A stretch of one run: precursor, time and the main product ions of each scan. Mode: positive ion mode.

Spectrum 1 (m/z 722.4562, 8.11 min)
311.2959;1.00,719.4317;0.24,312.3006;0.21,133.0878;0.19,578.5279;0.11,89.0612;0.10,177.1095;0.09,720.4360;0.09,719.9494;0.08

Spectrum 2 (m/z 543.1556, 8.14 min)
543.1530;1.00,361.0249;0.05,283.2602;0.04,225.0423;0.03,360.0384;0.03,89.0596;0.03

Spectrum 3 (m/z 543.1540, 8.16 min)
543.1548;1.00,261.1331;0.06,418.9955;0.06,167.0547;0.05,361.0292;0.04,362.0316;0.04,262.1331;0.03,420.9969;0.03,431.0869;0.03,225.0454;0.03

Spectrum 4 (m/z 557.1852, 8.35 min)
557.1869;1.00,301.0571;0.04,436.1422;0.04

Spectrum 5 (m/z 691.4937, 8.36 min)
691.4934;1.00,300.0655;0.09,355.0756;0.07,299.0581;0.06,225.0460;0.06

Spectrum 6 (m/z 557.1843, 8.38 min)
557.1856;1.00,164.0763;0.03,437.1385;0.03,435.1594;0.03

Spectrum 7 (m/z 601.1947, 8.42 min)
601.1983;1.00,167.0531;0.07,361.0267;0.07,286.0151;0.05,373.1028;0.05

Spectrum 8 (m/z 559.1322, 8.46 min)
559.1326;1.00,357.0701;0.18,223.0637;0.12,301.0599;0.12,225.0579;0.09,557.1741;0.08,287.0057;0.08,299.0663;0.07,227.0413;0.07,285.0085;0.06

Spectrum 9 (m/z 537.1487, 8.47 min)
355.0701;1.00,285.0091;0.71,223.0649;0.57,299.0624;0.50,356.0719;0.46,225.0445;0.42,286.0094;0.23,300.0629;0.20,371.0976;0.18,357.0666;0.18

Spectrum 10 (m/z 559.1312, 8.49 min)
559.1311;1.00,357.0663;0.17,225.0600;0.13,301.0587;0.11,224.0640;0.10,223.0643;0.09,356.0709;0.08,358.0640;0.07,299.0629;0.06,355.0690;0.05

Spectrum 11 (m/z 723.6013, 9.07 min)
723.6021;1.00,721.2110;0.03,579.5256;0.02

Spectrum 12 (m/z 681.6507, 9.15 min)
645.6301;1.00,381.3856;0.90,646.6331;0.44,382.3879;0.33,364.3588;0.18,679.1682;0.10,663.6326;0.10,100.1138;0.10,647.6442;0.08,365.3629;0.06

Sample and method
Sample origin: Leptospira
MS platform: maXis
Sample: strain: Manilae; medium: medium with vitamin B12; method: C18 LC-MS/MS positive mode, maXis
Title: Leptospira-media-test
Accession: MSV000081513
